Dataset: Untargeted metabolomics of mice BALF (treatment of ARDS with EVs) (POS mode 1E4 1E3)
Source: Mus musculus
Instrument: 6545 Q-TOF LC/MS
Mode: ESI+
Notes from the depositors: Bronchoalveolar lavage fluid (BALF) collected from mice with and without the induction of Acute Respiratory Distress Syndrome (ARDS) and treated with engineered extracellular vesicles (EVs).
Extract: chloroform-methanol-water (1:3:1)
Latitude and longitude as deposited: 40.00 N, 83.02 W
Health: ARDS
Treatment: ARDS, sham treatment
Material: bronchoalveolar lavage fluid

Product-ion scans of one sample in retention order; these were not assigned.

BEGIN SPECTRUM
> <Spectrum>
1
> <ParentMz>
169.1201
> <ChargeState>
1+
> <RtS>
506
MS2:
{169.122, 180}|{137.018, 68}|{136.932, 999}|{131.002, 280}|{123.117, 101}
{121.011, 93}|{120.971, 48}|{119.980, 121}|{119.008, 160}|{118.922, 134}
{106.944, 159}|{103.014, 466}|{88.998, 354}
END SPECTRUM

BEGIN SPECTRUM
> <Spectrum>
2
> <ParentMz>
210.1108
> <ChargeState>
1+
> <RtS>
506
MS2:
{210.113, 999}|{172.926, 169}|{165.097, 155}|{163.997, 8}|{163.948, 130}
{147.925, 71}|{80.949, 32}
END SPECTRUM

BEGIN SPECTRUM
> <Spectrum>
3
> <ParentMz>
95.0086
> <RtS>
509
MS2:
{95.009, 999}|{92.991, 74}|{85.992, 101}|{84.960, 61}|{81.964, 36}
{77.000, 67}|{64.995, 17}|{62.980, 39}|{55.021, 26}
END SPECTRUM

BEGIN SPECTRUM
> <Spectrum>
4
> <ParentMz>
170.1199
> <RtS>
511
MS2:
{170.122, 999}|{154.061, 322}|{153.925, 71}|{152.947, 15}|{152.114, 28}
{152.034, 152}|{148.037, 176}|{136.934, 100}|{135.938, 98}|{135.080, 69}
{120.010, 32}|{109.099, 121}|{107.085, 81}|{86.062, 48}
END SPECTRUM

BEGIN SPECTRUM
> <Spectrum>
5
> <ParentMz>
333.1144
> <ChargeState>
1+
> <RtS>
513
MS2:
{333.112, 999}|{315.261, 59}|{315.095, 60}|{282.880, 47}|{254.967, 55}
{248.865, 67}|{223.029, 69}|{215.899, 80}|{195.066, 42}|{195.029, 72}
{173.125, 46}|{157.053, 34}|{156.074, 51}|{143.071, 100}
END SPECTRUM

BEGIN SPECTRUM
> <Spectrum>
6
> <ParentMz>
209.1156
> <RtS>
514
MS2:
{209.116, 999}|{199.898, 47}|{191.984, 34}|{191.068, 22}|{191.010, 31}
{190.978, 32}|{190.950, 8}|{177.054, 7}|{177.032, 39}|{176.994, 41}
{104.993, 41}
END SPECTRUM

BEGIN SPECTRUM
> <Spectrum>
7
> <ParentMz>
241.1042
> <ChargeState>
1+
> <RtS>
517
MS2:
{241.105, 999}|{195.087, 264}|{191.048, 170}|{181.049, 47}|{175.080, 15}
{175.049, 158}|{169.046, 22}|{163.089, 30}
END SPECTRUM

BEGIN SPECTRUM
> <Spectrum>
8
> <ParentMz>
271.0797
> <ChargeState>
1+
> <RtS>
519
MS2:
{271.080, 999}|{253.070, 170}|{234.971, 117}|{233.003, 49}|{225.211, 49}
{225.074, 433}|{225.032, 188}|{212.891, 92}|{197.066, 91}|{197.042, 62}
{195.068, 42}|{193.082, 152}|{134.954, 222}|{84.961, 242}
END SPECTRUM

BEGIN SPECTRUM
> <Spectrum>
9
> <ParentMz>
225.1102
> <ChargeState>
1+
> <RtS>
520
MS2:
{225.109, 999}|{188.969, 81}|{184.921, 279}|{182.920, 148}|{178.932, 97}
{174.947, 127}|{171.907, 261}|{163.944, 95}|{160.991, 119}|{160.937, 110}
{152.964, 131}|{151.038, 234}|{84.960, 476}|{66.041, 117}
END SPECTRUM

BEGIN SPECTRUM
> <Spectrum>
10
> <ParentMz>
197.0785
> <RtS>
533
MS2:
{197.080, 999}|{194.859, 105}|{179.128, 65}|{179.105, 44}|{179.026, 62}
{177.100, 23}|{173.965, 76}|{173.928, 49}|{165.066, 25}|{165.046, 75}
{164.972, 118}|{164.942, 90}|{132.892, 105}|{125.056, 31}
END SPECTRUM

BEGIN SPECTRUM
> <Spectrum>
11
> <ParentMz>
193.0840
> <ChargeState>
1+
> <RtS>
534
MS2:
{193.085, 499}|{172.931, 208}|{161.024, 90}|{132.986, 190}|{131.822, 108}
{131.125, 84}|{131.006, 586}|{128.983, 273}|{128.941, 341}|{120.933, 123}
{96.938, 392}|{95.049, 362}|{84.960, 999}|{73.006, 178}
END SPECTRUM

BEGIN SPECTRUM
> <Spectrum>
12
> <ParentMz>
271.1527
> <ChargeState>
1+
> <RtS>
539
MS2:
{271.151, 999}|{252.906, 124}|{234.943, 100}|{234.904, 121}|{226.932, 115}
{218.932, 103}|{206.945, 180}|{206.902, 107}|{206.883, 119}|{193.071, 130}
{192.891, 208}|{179.011, 187}|{170.943, 105}|{84.961, 95}
END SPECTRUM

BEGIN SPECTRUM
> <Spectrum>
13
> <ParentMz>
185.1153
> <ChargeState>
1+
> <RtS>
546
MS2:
{185.117, 542}|{166.993, 981}|{165.021, 299}|{152.981, 494}|{148.960, 238}
{136.986, 999}|{135.019, 271}|{127.005, 175}|{124.973, 187}|{122.969, 813}
{121.003, 683}|{120.954, 620}|{102.950, 360}|{79.947, 206}
END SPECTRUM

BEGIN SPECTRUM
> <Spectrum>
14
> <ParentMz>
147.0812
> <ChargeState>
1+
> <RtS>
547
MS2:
{129.069, 337}|{129.022, 288}|{100.971, 47}|{96.991, 92}|{89.937, 76}
{88.996, 116}|{84.958, 649}|{82.957, 85}|{68.996, 173}|{68.981, 999}
END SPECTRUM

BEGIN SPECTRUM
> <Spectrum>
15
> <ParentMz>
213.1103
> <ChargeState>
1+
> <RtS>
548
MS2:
{213.112, 805}|{196.167, 884}|{194.910, 583}|{194.858, 999}|{182.935, 552}
{177.024, 523}|{168.975, 736}|{151.059, 925}|{150.961, 871}|{148.930, 620}
{134.948, 509}|{97.025, 607}|{90.979, 512}|{88.952, 530}
END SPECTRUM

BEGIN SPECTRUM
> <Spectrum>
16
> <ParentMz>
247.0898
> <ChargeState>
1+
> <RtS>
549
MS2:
{247.091, 727}|{229.031, 111}|{214.916, 375}|{211.001, 208}|{201.000, 269}
{192.991, 164}|{188.822, 138}|{187.882, 201}|{182.962, 103}|{182.910, 156}
{173.048, 224}|{171.012, 116}|{129.022, 999}|{84.959, 574}
END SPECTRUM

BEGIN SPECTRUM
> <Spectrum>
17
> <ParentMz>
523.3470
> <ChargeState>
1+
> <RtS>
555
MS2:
{523.347, 999}|{506.253, 26}|{491.322, 375}|{396.216, 16}|{250.047, 19}
{205.104, 16}|{90.977, 17}
END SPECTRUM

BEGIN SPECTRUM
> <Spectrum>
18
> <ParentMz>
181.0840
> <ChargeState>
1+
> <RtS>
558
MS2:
{162.935, 51}|{154.914, 104}|{153.921, 55}|{139.963, 74}|{139.061, 61}
{134.942, 178}|{126.966, 50}|{123.079, 47}|{121.003, 47}|{120.956, 123}
{117.026, 99}|{116.987, 110}|{105.966, 54}|{84.960, 999}
END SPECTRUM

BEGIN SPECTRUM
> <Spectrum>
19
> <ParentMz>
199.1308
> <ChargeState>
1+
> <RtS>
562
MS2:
{199.130, 999}|{167.981, 45}|{167.135, 126}|{166.959, 255}|{154.949, 423}
{150.961, 346}|{139.072, 343}|{134.952, 178}|{125.093, 51}|{122.966, 135}
{120.953, 526}|{112.990, 244}|{100.112, 190}|{84.960, 193}
END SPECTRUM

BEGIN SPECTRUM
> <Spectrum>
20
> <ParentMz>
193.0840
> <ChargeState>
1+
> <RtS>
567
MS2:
{193.081, 411}|{175.109, 434}|{160.985, 294}|{157.947, 402}|{145.029, 282}
{132.991, 668}|{131.009, 999}|{128.966, 454}|{128.941, 172}|{117.003, 559}
{104.990, 461}|{87.925, 143}|{85.107, 184}|{84.958, 694}
END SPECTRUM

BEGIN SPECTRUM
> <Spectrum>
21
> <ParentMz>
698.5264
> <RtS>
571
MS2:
{698.524, 999}|{696.809, 137}|{695.719, 65}|{694.001, 142}|{688.684, 59}
{684.855, 79}|{682.544, 138}|{677.402, 49}|{676.042, 45}|{644.516, 140}
{643.945, 76}|{544.338, 79}|{151.110, 94}|{80.056, 41}
END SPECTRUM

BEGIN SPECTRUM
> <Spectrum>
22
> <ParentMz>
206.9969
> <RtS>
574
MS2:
{206.997, 999}|{190.993, 78}|{189.085, 96}|{188.999, 53}|{183.941, 124}
{178.964, 55}|{174.988, 49}|{160.992, 638}|{131.106, 59}|{73.064, 46}
END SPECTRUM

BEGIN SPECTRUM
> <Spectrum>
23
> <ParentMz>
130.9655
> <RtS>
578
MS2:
{130.965, 415}|{98.935, 64}|{86.974, 126}|{84.960, 999}
END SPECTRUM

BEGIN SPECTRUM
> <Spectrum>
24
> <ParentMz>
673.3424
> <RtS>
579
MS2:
{673.345, 999}|{671.652, 38}|{671.377, 55}|{671.141, 55}|{670.684, 58}
{670.174, 28}|{669.477, 53}|{666.625, 53}|{659.292, 50}|{656.476, 55}
{614.604, 28}|{315.174, 41}|{177.124, 18}|{121.097, 19}
END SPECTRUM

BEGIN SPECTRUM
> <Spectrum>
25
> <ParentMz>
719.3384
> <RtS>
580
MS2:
{719.339, 999}|{717.438, 85}|{717.390, 40}|{716.467, 118}|{716.217, 78}
{708.811, 79}|{702.741, 52}|{698.532, 82}|{698.331, 81}|{695.918, 78}
{686.064, 79}|{684.732, 72}|{673.333, 184}|{671.349, 81}
END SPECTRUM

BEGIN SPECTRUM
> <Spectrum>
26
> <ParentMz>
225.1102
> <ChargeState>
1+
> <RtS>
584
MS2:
{225.109, 330}|{193.966, 281}|{192.941, 487}|{192.852, 612}|{183.092, 332}
{182.079, 342}|{164.986, 330}|{163.129, 278}|{161.018, 162}|{160.991, 497}
{160.939, 583}|{148.901, 444}|{137.097, 314}|{84.958, 999}
END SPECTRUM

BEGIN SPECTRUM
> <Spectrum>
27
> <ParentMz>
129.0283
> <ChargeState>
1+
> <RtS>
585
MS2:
{118.920, 182}|{109.026, 128}|{100.956, 200}|{97.004, 990}|{95.006, 140}
{94.991, 220}|{85.025, 199}|{85.012, 199}|{84.960, 436}|{83.010, 376}
{79.013, 703}|{69.068, 92}|{68.982, 999}|{56.941, 252}
END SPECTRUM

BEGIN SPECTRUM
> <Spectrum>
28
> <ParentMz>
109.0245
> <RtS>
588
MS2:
{109.025, 999}|{99.967, 73}|{92.966, 69}|{90.978, 75}|{80.943, 58}
{79.013, 428}|{76.996, 120}|{76.927, 376}
END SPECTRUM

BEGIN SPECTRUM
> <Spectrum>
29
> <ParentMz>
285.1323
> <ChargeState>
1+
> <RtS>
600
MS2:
{285.130, 999}|{248.917, 185}|{234.950, 191}|{233.889, 70}|{225.871, 81}
{213.050, 70}|{211.083, 77}|{211.049, 83}|{209.899, 64}|{207.004, 95}
{195.065, 83}|{193.068, 71}|{129.127, 75}|{71.049, 98}
END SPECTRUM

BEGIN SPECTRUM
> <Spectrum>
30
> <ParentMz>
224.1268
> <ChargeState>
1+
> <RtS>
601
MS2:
{206.065, 104}|{192.971, 354}|{192.102, 85}|{183.079, 156}|{178.948, 386}
{159.978, 43}|{159.942, 926}|{141.925, 511}|{116.020, 97}|{100.972, 999}
END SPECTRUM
